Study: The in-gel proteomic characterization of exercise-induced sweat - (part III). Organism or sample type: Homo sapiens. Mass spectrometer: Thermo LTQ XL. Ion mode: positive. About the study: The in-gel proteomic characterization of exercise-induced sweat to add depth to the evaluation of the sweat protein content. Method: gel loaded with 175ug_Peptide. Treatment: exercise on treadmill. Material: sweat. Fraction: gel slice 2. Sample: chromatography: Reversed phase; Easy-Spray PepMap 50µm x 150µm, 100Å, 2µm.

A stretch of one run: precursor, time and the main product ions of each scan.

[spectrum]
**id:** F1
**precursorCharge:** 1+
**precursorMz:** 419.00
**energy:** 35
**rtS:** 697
M/Z	rel. int.
418.91	3
403.01	18
401.91	7
400.90	100
375.14	5
373.02	5
331.06	5
330.07	6
324.79	22
304.83	10

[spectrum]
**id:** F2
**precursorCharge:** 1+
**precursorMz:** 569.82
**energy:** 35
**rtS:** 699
M/Z	rel. int.
569.61	27
551.84	100
551.06	37
542.12	15
525.72	17
476.10	13
475.20	21
455.73	26
454.92	30
434.13	10

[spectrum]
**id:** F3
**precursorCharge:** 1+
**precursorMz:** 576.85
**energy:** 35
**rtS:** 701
M/Z	rel. int.
576.98	15
559.73	13
558.82	100
557.83	30
482.69	21
463.06	25
461.99	16
441.02	23
440.05	11
310.93	19

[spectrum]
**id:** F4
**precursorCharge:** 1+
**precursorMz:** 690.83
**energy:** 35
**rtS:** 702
M/Z	rel. int.
672.89	100
672.15	63
662.28	13
654.28	19
605.91	14
596.74	84
576.92	62
576.16	39
554.89	49
553.91	16

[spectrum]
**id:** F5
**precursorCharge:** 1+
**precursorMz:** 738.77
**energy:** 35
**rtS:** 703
M/Z	rel. int.
721.86	13
720.85	100
720.00	23
675.77	14
644.95	26
643.95	15
624.94	36
623.97	38
602.96	20
601.97	13

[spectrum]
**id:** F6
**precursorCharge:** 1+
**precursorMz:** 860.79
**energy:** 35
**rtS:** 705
M/Z	rel. int.
842.78	56
841.92	72
814.58	13
776.01	12
766.83	21
764.74	18
746.64	72
745.68	100
724.86	42
723.93	43

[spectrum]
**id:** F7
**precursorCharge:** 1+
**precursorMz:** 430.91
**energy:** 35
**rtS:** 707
M/Z	rel. int.
430.85	3
412.85	25
411.92	5
343.07	8
342.12	13
336.98	46
336.38	7
316.93	11
294.84	26
158.98	100

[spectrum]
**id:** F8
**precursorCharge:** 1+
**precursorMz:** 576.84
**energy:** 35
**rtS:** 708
M/Z	rel. int.
576.76	20
559.95	17
559.04	100
558.39	75
531.17	22
482.62	48
462.96	26
462.26	22
440.80	24
311.04	33

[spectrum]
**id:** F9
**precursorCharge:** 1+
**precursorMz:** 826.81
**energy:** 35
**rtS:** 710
M/Z	rel. int.
826.81	7
809.43	7
808.76	42
807.96	23
732.82	32
712.77	38
711.75	14
707.38	11
690.79	100
689.81	36

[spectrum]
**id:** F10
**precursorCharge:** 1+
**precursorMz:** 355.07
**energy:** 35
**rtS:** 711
M/Z	rel. int.
354.76	4
339.21	4
338.05	5
336.87	26
284.88	12
267.04	100
260.89	6

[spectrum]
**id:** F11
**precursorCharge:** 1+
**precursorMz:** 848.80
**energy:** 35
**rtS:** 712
M/Z	rel. int.
848.66	47
830.63	98
829.74	83
754.74	35
734.76	100
733.83	72
712.87	62
711.87	63
576.38	24
430.90	19

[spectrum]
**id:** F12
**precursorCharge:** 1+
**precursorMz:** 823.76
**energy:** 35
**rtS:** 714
M/Z	rel. int.
823.49	10
805.85	66
805.17	44
729.76	19
727.80	58
727.10	26
709.84	100
709.09	48
687.80	32
686.71	30

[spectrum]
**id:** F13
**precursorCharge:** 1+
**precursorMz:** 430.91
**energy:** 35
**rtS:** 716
M/Z	rel. int.
430.84	5
412.93	15
412.29	11
342.96	5
342.03	7
337.02	44
336.39	5
316.91	11
294.90	27
158.96	100

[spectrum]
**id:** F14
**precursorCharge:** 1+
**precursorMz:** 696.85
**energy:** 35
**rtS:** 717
M/Z	rel. int.
696.70	3
679.73	2
678.77	12
677.84	2
603.05	7
602.43	5
582.64	8
560.81	100

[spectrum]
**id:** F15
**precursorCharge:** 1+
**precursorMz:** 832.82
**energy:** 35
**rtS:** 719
M/Z	rel. int.
832.67	6
814.74	20
813.97	9
738.68	22
718.82	21
717.73	5
696.92	100
696.25	30
560.91	16
424.93	7

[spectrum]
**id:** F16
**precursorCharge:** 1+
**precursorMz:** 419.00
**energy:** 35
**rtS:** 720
M/Z	rel. int.
418.88	6
402.79	9
401.77	8
400.89	100
400.24	9
374.23	5
324.95	50
323.01	6
304.82	16
283.00	9

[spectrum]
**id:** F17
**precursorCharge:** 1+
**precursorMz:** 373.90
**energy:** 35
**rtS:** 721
M/Z	rel. int.
373.59	16
356.92	29
355.96	100
354.86	63
329.97	11
329.01	14
291.11	8
279.97	22
278.91	23
158.99	21

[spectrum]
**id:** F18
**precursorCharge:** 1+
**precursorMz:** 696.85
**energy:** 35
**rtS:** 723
M/Z	rel. int.
696.70	3
678.78	12
678.06	3
602.74	11
582.87	9
560.89	100
560.28	9

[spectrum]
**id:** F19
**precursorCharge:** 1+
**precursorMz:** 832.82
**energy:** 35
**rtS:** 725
M/Z	rel. int.
832.57	5
814.66	24
813.83	5
739.01	13
738.40	8
718.83	19
696.70	100
696.06	9
561.03	11
424.90	6

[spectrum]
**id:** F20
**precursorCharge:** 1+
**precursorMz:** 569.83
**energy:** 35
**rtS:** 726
M/Z	rel. int.
551.88	100
551.13	82
550.37	18
476.00	22
474.91	19
472.86	18
455.94	36
454.91	57
433.97	18
432.70	21

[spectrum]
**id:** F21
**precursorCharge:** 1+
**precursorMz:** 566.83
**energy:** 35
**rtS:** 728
M/Z	rel. int.
566.76	10
550.07	3
549.08	30
548.39	41
546.91	5
522.11	3
472.79	44
452.94	14
451.94	4
430.89	100

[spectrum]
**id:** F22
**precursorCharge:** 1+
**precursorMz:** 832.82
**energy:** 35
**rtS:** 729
M/Z	rel. int.
814.82	12
814.03	8
738.67	15
737.84	3
719.00	9
718.30	7
696.71	100
561.02	10
431.01	3
424.89	5

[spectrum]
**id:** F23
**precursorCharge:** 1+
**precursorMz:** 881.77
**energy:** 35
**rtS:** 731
M/Z	rel. int.
863.71	100
862.88	71
835.61	17
787.86	33
786.94	23
785.70	21
767.76	68
766.85	63
745.75	90
744.84	47

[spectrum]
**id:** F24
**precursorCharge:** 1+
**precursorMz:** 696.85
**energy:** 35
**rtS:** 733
M/Z	rel. int.
696.94	2
678.94	10
678.31	5
602.92	10
602.31	3
582.91	8
581.99	2
560.81	100

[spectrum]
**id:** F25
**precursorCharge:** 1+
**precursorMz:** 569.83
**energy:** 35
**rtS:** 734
M/Z	rel. int.
569.81	16
552.88	16
551.83	100
550.89	52
475.90	22
474.92	27
472.76	17
455.92	16
454.90	51
433.88	12

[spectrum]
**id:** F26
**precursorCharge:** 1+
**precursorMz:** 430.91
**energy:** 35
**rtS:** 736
M/Z	rel. int.
430.95	4
412.87	14
412.18	8
343.03	3
341.96	4
336.86	51
316.86	3
294.95	19
158.94	100

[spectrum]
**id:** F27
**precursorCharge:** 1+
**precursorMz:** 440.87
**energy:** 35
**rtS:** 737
M/Z	rel. int.
440.91	11
422.84	100
421.87	68
420.78	7
395.99	6
346.95	22
345.91	6
325.78	13
303.95	7
158.90	25

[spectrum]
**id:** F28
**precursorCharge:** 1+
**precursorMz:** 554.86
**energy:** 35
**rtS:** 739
M/Z	rel. int.
554.82	16
537.68	7
536.80	100
536.11	19
461.04	63
460.21	14
441.05	9
440.33	8
418.85	17
418.04	8

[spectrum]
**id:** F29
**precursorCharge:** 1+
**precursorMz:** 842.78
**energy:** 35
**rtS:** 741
M/Z	rel. int.
824.74	100
823.85	48
806.37	14
796.71	13
748.78	39
728.83	43
727.97	44
706.89	41
706.02	43
560.90	38

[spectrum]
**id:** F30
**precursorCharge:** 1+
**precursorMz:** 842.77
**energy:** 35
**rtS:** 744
M/Z	rel. int.
824.81	100
823.84	47
822.68	12
748.86	35
746.57	9
728.73	63
727.70	35
706.89	63
705.91	38
560.79	47

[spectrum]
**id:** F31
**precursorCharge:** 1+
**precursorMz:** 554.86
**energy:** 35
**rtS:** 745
M/Z	rel. int.
554.70	13
536.79	100
535.82	16
508.90	6
478.72	6
460.99	59
460.27	12
440.86	14
419.05	20
418.24	12

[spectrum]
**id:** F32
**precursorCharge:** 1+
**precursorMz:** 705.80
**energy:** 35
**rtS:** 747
M/Z	rel. int.
687.84	100
686.82	92
611.79	76
610.84	38
609.61	15
608.73	15
591.76	38
590.81	62
569.82	67
568.83	49

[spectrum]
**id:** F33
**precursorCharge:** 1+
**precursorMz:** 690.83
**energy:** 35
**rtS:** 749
M/Z	rel. int.
690.73	9
672.83	37
672.07	12
614.62	14
596.81	100
577.00	11
576.22	7
572.24	6
555.01	27
554.17	8

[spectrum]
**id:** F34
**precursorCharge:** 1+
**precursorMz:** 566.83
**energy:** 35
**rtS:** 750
M/Z	rel. int.
566.72	19
549.69	4
548.74	71
547.73	11
473.54	3
472.68	43
470.86	3
452.87	16
452.06	6
430.89	100

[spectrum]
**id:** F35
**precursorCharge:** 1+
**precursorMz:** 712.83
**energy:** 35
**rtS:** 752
M/Z	rel. int.
712.73	6
694.63	100
675.95	7
636.18	6
618.68	65
616.44	6
598.77	24
597.79	8
576.86	50
575.95	12

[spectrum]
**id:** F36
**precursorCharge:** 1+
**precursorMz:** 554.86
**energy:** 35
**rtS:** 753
M/Z	rel. int.
554.90	11
537.75	9
536.74	100
535.93	42
518.83	9
477.80	9
461.01	67
460.35	21
440.86	9
418.81	27

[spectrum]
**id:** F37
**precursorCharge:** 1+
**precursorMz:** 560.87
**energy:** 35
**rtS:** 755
M/Z	rel. int.
560.83	23
543.83	11
542.95	100
542.02	24
524.72	5
516.70	7
466.74	63
446.70	12
424.94	44
158.88	13

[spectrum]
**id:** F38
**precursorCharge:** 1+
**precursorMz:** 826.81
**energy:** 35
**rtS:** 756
M/Z	rel. int.
808.69	41
807.87	13
750.39	4
732.67	25
712.78	25
711.77	11
708.13	12
696.70	6
690.76	100
689.67	15

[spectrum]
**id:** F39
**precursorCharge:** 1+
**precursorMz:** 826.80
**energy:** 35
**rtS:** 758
M/Z	rel. int.
809.02	28
808.08	27
732.90	31
732.16	7
729.98	6
712.85	30
711.82	11
708.11	7
690.82	100
690.01	23

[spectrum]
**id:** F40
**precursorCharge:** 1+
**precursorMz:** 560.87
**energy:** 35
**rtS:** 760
M/Z	rel. int.
560.75	14
542.89	100
541.73	15
524.82	8
497.04	5
475.97	6
466.84	60
446.98	11
424.95	37
158.98	15

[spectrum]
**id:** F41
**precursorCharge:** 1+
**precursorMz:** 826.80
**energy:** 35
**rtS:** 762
M/Z	rel. int.
808.83	40
807.90	21
732.85	23
732.11	10
712.78	34
711.93	13
708.56	7
690.82	100
690.15	41
560.78	6

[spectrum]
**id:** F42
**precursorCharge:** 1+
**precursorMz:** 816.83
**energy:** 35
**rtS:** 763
M/Z	rel. int.
799.63	12
798.72	93
798.04	51
770.59	15
722.81	52
702.85	100
701.94	18
680.82	87
679.96	24
544.91	22

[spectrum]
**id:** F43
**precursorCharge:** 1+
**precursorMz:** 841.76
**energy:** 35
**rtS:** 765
M/Z	rel. int.
841.85	23
823.70	100
822.77	83
747.81	36
746.91	22
745.38	19
727.69	70
726.75	87
705.83	48
704.83	74

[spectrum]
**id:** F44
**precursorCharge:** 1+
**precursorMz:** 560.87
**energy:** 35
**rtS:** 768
M/Z	rel. int.
560.74	13
543.65	9
542.90	100
542.28	51
484.59	9
466.69	70
447.00	28
445.87	10
425.00	48
158.98	13

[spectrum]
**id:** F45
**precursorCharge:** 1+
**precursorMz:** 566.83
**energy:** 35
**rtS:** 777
M/Z	rel. int.
566.63	12
549.64	5
548.88	77
548.21	39
546.93	4
490.34	5
472.83	46
452.90	21
431.04	100
430.43	22

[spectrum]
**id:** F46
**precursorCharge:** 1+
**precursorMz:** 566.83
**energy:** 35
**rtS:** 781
M/Z	rel. int.
566.83	12
549.98	4
548.89	70
548.10	19
546.93	4
473.04	32
472.26	6
452.85	19
452.22	4
430.77	100

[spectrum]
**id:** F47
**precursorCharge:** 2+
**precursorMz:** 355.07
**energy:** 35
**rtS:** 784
M/Z	rel. int.
354.93	4
339.07	4
337.89	7
336.88	29
284.93	14
268.93	2
267.01	100
260.90	6
158.90	3

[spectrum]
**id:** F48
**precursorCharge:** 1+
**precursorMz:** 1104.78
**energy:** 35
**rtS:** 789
M/Z	rel. int.
1086.47	36
1085.48	11
1010.40	15
1008.22	12
990.59	53
989.70	26
968.53	100
967.54	22
832.19	22
697.00	23

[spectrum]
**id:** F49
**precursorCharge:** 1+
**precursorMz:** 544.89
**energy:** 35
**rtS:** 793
M/Z	rel. int.
544.68	11
526.79	100
524.75	4
508.77	7
468.73	4
450.77	25
449.14	4
430.94	17
408.98	8
158.96	19

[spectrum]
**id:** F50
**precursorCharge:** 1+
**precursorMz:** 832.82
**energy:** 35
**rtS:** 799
M/Z	rel. int.
832.46	5
814.68	28
813.74	10
738.85	20
738.22	6
718.83	21
717.92	8
696.86	100
696.12	21
560.97	14

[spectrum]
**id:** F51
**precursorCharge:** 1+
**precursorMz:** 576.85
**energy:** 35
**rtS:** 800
M/Z	rel. int.
576.85	7
559.70	12
558.73	100
557.07	7
500.58	7
482.85	31
481.91	6
480.72	7
462.90	22
440.93	11

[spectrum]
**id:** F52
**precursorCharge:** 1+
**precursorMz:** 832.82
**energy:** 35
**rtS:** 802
M/Z	rel. int.
832.68	5
814.77	21
814.08	9
796.64	3
738.78	17
718.66	18
717.64	5
696.70	100
560.80	11
424.90	4

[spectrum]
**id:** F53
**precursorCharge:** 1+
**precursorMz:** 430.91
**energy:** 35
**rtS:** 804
M/Z	rel. int.
413.85	3
412.85	20
411.90	6
342.96	3
342.00	4
336.87	49
336.21	4
316.88	3
294.90	23
158.96	100

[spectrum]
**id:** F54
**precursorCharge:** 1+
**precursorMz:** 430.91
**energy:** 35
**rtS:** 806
M/Z	rel. int.
430.76	3
412.93	21
411.68	4
342.96	3
342.01	4
336.85	41
336.04	4
316.88	4
294.95	23
158.94	100

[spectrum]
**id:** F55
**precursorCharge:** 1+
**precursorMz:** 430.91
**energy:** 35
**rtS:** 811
M/Z	rel. int.
430.80	5
412.89	20
412.10	6
343.03	3
342.03	5
336.84	50
294.87	20
158.99	100

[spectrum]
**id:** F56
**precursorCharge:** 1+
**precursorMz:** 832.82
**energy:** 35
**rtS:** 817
M/Z	rel. int.
832.75	4
814.66	24
813.69	8
796.60	5
738.77	19
718.92	16
718.02	9
696.76	100
561.01	9
424.95	3

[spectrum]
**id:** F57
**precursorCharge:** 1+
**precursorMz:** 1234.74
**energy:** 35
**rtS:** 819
M/Z	rel. int.
1234.53	4
1216.95	5
1216.30	16
1140.55	14
1120.29	28
1098.58	100
1097.96	17
962.67	29
961.97	6
826.83	16

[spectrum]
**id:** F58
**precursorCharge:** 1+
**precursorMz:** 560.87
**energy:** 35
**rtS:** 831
M/Z	rel. int.
561.18	6
543.67	16
542.81	100
542.04	20
540.80	6
466.88	64
465.82	11
446.80	14
425.03	28
158.85	8

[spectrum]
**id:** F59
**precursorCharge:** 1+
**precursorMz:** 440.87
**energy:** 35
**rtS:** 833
M/Z	rel. int.
440.79	20
424.02	8
422.93	100
421.96	85
420.90	10
404.91	15
346.83	19
325.82	25
304.90	11
158.93	26

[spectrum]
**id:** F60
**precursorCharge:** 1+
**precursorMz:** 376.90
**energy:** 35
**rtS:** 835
M/Z	rel. int.
376.83	5
358.92	100
356.97	7
298.88	14
282.72	10
281.00	41

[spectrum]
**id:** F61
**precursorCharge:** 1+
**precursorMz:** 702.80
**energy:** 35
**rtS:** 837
M/Z	rel. int.
702.69	12
684.90	55
684.26	24
658.89	8
609.85	7
608.90	51
607.99	7
589.01	15
566.87	100
566.08	20

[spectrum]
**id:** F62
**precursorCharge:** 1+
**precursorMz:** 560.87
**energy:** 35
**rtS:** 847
M/Z	rel. int.
560.65	19
543.76	20
542.83	100
542.12	36
516.56	9
484.35	11
466.96	68
446.84	17
425.02	29
424.40	11

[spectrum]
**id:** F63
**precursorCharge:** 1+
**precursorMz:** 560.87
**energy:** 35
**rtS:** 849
M/Z	rel. int.
560.67	14
543.72	10
542.73	100
524.68	6
467.99	5
466.90	57
465.95	9
446.65	16
424.92	31
424.15	12

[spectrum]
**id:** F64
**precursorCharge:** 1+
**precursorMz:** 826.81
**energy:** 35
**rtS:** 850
M/Z	rel. int.
808.77	58
807.76	27
806.59	7
790.39	9
732.72	37
712.67	56
711.71	17
690.81	100
690.03	33
689.22	9

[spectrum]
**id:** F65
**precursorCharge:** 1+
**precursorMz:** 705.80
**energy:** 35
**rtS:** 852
M/Z	rel. int.
688.83	26
687.79	100
687.05	30
686.20	13
611.95	51
611.16	26
591.75	49
590.97	25
569.74	43
568.74	35

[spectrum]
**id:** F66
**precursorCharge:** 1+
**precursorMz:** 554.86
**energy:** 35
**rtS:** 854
M/Z	rel. int.
554.82	10
537.95	8
536.87	100
536.09	29
534.78	5
518.83	8
477.90	5
460.92	41
440.88	12
418.94	7

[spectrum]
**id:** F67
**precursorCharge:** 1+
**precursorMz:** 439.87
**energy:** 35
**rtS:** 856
M/Z	rel. int.
439.99	13
422.75	11
421.86	100
420.92	49
403.73	8
355.25	5
345.90	10
344.89	14
325.92	23
324.91	6

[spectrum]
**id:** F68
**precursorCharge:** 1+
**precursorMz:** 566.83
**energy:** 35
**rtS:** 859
M/Z	rel. int.
566.79	9
548.88	77
548.08	14
547.08	6
530.76	6
472.87	52
472.25	8
452.88	16
452.28	6
430.88	100

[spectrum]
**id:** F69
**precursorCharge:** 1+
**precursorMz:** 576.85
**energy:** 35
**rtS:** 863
M/Z	rel. int.
576.52	21
559.73	16
558.89	100
558.28	49
556.79	9
482.84	43
482.20	20
462.84	37
461.99	11
440.77	22

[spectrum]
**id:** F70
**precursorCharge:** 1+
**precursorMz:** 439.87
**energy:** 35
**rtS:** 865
M/Z	rel. int.
439.80	14
422.89	21
421.93	100
420.92	69
420.28	9
395.08	6
345.81	12
344.79	20
325.91	23
324.98	9

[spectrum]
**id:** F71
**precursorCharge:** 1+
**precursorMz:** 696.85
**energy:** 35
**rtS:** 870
M/Z	rel. int.
696.66	6
679.70	4
678.78	24
678.00	6
677.04	5
660.65	6
602.70	37
582.75	14
582.08	4
560.89	100

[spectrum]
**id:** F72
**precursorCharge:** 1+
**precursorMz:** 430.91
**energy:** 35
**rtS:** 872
M/Z	rel. int.
430.85	5
413.93	4
412.89	28
412.02	9
343.04	8
342.08	10
336.81	88
316.94	4
294.97	26
158.89	100

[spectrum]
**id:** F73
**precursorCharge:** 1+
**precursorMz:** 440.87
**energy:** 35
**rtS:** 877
M/Z	rel. int.
440.87	13
423.86	27
422.88	100
421.95	85
420.85	8
346.91	18
345.95	14
326.79	11
325.94	14
158.93	20

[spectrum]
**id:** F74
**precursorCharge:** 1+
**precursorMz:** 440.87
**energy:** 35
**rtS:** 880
M/Z	rel. int.
440.82	10
423.97	14
422.98	100
422.18	88
421.42	24
397.12	11
346.86	17
327.02	11
304.97	10
158.89	29

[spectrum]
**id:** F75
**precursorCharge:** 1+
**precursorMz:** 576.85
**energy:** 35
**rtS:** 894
M/Z	rel. int.
576.76	12
559.92	18
558.85	100
558.16	32
540.85	9
482.87	39
481.74	8
480.53	10
462.81	30
441.04	12

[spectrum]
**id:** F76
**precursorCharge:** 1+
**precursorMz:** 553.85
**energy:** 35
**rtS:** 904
M/Z	rel. int.
553.61	24
536.63	24
535.78	100
535.13	58
517.78	17
459.89	19
458.81	25
439.75	17
417.86	10
416.97	12

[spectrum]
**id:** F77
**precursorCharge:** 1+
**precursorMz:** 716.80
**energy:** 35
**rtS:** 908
M/Z	rel. int.
716.75	23
699.63	17
698.71	100
698.02	25
622.98	87
622.23	19
602.83	60
602.08	43
580.87	36
580.08	19

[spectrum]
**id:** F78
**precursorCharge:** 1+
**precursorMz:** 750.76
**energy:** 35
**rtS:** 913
M/Z	rel. int.
732.68	100
731.79	46
674.67	19
656.98	59
656.09	64
653.70	21
636.71	62
635.73	51
614.77	42
613.78	27

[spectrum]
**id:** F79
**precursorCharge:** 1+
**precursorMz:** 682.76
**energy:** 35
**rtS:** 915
M/Z	rel. int.
682.57	16
665.66	9
664.63	100
663.58	26
662.50	8
588.72	46
568.82	39
567.76	20
546.80	27
545.84	10

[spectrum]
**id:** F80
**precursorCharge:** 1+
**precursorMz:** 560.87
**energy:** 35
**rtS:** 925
M/Z	rel. int.
560.81	25
543.84	22
542.80	100
542.00	32
524.83	17
516.68	10
466.98	54
466.30	22
446.97	19
424.93	18

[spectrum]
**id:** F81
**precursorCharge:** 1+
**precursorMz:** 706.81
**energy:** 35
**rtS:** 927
M/Z	rel. int.
706.76	13
689.68	10
688.56	90
670.92	11
630.88	14
612.66	75
592.81	100
592.06	11
570.91	31
569.96	10

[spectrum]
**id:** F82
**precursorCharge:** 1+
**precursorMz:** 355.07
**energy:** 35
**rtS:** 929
M/Z	rel. int.
354.90	2
339.07	3
337.88	4
336.89	46
284.95	12
266.99	100
260.96	4

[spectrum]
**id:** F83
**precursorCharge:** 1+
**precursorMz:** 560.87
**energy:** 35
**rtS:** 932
M/Z	rel. int.
560.80	18
543.68	20
542.80	100
542.07	31
524.77	15
516.60	12
466.92	73
465.96	10
446.87	13
424.91	16

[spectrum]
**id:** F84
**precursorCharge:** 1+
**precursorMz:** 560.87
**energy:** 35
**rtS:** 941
M/Z	rel. int.
560.79	16
543.80	10
542.78	100
541.72	15
516.82	8
484.71	8
466.90	54
466.21	13
446.91	14
424.99	25

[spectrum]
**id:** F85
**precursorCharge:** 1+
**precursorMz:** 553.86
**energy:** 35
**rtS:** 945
M/Z	rel. int.
553.88	18
544.16	13
536.89	27
535.88	100
535.20	66
517.04	11
509.96	10
459.87	17
458.88	19
439.92	14

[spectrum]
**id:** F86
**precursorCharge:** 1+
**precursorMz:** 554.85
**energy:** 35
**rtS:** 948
M/Z	rel. int.
554.88	13
537.82	16
536.71	100
535.71	24
519.01	12
478.57	8
460.99	54
460.33	17
440.90	16
419.00	9

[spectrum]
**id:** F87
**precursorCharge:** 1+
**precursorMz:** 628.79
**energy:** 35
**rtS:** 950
M/Z	rel. int.
611.56	24
610.70	100
609.73	80
593.05	21
592.31	19
534.85	41
533.75	23
514.82	30
513.79	28
492.95	27

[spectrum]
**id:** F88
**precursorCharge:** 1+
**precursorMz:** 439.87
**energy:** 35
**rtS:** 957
M/Z	rel. int.
439.69	19
422.81	14
421.89	100
420.95	61
403.75	8
395.19	8
345.00	9
325.94	15
324.93	7
302.99	7

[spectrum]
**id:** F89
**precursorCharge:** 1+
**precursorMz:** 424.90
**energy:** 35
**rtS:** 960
M/Z	rel. int.
424.95	8
408.09	10
406.87	100
406.07	35
404.75	9
388.81	8
380.03	11
330.87	42
330.15	11
158.94	77

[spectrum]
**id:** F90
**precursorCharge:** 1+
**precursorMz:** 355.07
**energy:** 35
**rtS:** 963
M/Z	rel. int.
354.87	6
338.91	5
337.92	8
336.83	38
326.96	2
285.05	11
284.37	3
267.00	100
260.95	4

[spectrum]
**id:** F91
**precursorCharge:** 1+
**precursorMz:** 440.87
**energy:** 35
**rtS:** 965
M/Z	rel. int.
440.74	18
423.84	21
422.89	100
421.86	78
396.78	9
346.95	20
346.09	5
325.85	7
315.36	5
159.13	12

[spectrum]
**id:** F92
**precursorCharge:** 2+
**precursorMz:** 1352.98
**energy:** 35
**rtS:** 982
M/Z	rel. int.
1335.44	22
1334.09	69
1306.02	25
1289.75	19
1259.32	35
1258.42	52
1238.42	100
1216.37	49
1194.23	26
1150.04	19

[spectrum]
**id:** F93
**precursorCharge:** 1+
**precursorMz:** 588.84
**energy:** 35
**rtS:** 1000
M/Z	rel. int.
588.81	17
571.53	31
570.66	100
569.92	11
553.03	13
494.95	32
494.05	10
475.00	24
474.24	10
452.92	18

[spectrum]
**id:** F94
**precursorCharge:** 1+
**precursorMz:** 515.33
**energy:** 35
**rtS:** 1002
M/Z	rel. int.
498.41	99
497.62	72
496.75	100
481.32	58
480.17	45
421.85	28
420.78	32
257.08	59
242.11	38
175.20	52

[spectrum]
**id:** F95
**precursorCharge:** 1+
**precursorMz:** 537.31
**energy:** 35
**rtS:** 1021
M/Z	rel. int.
527.60	3
520.83	4
519.32	100
518.54	11
493.25	3
477.37	34
443.93	3
442.90	9
422.92	3
381.23	15

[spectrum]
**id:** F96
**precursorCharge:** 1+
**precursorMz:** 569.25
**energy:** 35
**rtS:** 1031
M/Z	rel. int.
559.76	4
551.87	10
550.90	44
532.92	4
509.21	100
475.91	2
474.83	7
472.78	3
454.74	7
432.70	2

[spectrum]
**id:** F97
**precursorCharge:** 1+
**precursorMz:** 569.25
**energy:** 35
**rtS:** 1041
M/Z	rel. int.
559.69	4
551.95	7
550.99	40
550.04	4
533.64	3
532.91	4
509.38	100
508.57	12
474.87	4
454.82	7

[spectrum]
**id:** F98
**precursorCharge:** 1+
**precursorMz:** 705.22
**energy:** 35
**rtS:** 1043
M/Z	rel. int.
695.68	10
687.95	15
687.00	87
686.21	19
674.47	13
669.16	9
645.20	100
611.75	9
610.84	18
591.05	74

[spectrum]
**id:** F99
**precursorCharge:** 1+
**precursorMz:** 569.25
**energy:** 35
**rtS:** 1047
M/Z	rel. int.
551.17	38
550.23	3
533.08	4
509.30	100
508.41	10
475.80	3
474.86	3
454.97	5
327.99	3

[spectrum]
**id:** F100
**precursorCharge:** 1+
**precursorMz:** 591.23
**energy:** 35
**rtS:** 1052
M/Z	rel. int.
581.64	3
573.94	8
573.04	26
572.29	6
549.31	3
547.12	4
546.21	4
531.21	100
496.77	5
476.93	5

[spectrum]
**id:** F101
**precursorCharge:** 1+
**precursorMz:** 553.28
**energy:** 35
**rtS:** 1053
M/Z	rel. int.
536.12	36
535.17	23
534.50	25
518.26	13
517.03	8
493.18	100
458.79	9
439.01	5
438.34	11
422.17	23

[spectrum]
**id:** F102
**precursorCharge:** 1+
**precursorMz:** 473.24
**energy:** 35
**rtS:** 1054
M/Z	rel. int.
455.76	41
454.75	100
438.14	13
436.84	19
428.68	14
378.78	18
326.98	22
310.21	28
299.17	58
147.06	29

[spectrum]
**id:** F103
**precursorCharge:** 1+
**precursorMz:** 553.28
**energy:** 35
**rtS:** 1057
M/Z	rel. int.
536.15	42
535.02	53
534.15	8
518.38	19
516.90	6
493.30	100
458.79	9
438.47	18
425.02	6
422.25	25

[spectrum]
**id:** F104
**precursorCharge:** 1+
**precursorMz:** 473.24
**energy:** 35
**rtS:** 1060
M/Z	rel. int.
456.25	13
454.94	100
438.17	18
436.98	18
380.04	15
378.79	20
327.24	20
310.22	30
299.17	51
147.02	29

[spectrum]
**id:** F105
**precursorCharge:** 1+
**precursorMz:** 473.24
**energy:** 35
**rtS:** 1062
M/Z	rel. int.
463.50	13
456.01	14
454.87	100
438.22	12
428.63	8
378.87	17
326.92	21
310.16	29
299.11	36
147.04	21

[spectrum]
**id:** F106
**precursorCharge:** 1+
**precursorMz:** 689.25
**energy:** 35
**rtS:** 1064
M/Z	rel. int.
672.36	9
671.07	47
652.92	5
650.86	5
629.21	37
594.78	7
575.26	100
574.64	11
553.28	6
515.17	6

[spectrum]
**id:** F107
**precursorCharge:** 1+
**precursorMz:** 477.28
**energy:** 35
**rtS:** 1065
M/Z	rel. int.
460.02	61
458.96	100
442.27	54
406.33	26
383.11	26
364.17	21
347.34	21
335.26	33
247.14	29
236.09	51

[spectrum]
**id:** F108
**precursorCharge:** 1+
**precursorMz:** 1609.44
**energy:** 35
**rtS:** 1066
M/Z	rel. int.
1601.03	16
1574.18	60
1570.09	75
1548.71	18
1490.43	16
1474.45	100
1433.58	15
1402.45	25
1201.06	21
1000.02	24

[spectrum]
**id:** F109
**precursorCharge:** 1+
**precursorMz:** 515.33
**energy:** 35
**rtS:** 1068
M/Z	rel. int.
498.37	100
497.28	32
481.33	65
480.38	43
341.15	21
274.15	16
257.06	63
242.06	39
225.06	13
175.06	47

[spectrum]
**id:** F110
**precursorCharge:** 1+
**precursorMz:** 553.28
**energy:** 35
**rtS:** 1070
M/Z	rel. int.
544.42	5
536.15	32
535.28	19
534.65	27
518.33	12
511.29	5
493.25	100
458.74	5
438.32	11
422.16	19

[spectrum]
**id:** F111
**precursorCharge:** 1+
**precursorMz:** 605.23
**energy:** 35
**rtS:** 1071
M/Z	rel. int.
595.56	21
587.96	16
586.80	100
569.11	36
568.13	24
545.20	18
544.25	41
510.79	25
508.21	16
491.00	14

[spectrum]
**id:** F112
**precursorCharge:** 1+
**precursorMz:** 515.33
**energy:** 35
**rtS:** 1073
M/Z	rel. int.
498.38	100
497.56	36
481.35	61
480.47	51
341.10	24
274.20	20
257.15	71
242.06	49
225.10	13
175.12	59

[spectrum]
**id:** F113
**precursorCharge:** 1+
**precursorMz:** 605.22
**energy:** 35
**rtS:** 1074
M/Z	rel. int.
588.07	23
587.02	100
586.15	41
569.17	47
568.19	32
545.25	22
544.25	69
510.90	24
508.16	23
490.80	17

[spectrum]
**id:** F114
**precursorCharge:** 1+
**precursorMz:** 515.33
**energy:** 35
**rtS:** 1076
M/Z	rel. int.
498.39	100
497.34	32
481.33	58
480.28	46
341.17	20
274.24	16
257.09	60
242.06	40
224.91	16
175.03	46

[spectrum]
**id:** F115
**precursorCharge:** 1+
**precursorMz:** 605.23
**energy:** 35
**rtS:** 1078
M/Z	rel. int.
596.02	23
595.16	20
587.50	67
586.70	100
569.21	65
568.27	55
550.05	20
545.30	30
544.15	75
508.15	35

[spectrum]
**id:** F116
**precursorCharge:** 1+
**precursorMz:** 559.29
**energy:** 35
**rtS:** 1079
M/Z	rel. int.
542.12	8
541.34	10
540.66	11
524.31	4
517.30	11
499.27	100
479.30	5
440.28	14
428.37	5
219.12	5

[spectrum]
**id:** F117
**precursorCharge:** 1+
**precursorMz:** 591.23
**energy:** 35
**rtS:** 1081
M/Z	rel. int.
573.82	6
573.06	19
572.24	5
549.24	2
547.26	2
546.30	6
531.17	100
496.75	5
476.84	3

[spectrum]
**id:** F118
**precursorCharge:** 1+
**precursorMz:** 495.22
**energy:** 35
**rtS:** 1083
M/Z	rel. int.
485.55	6
478.25	11
477.05	55
476.19	12
459.11	7
423.43	7
422.71	9
400.77	14
381.21	25
367.15	100
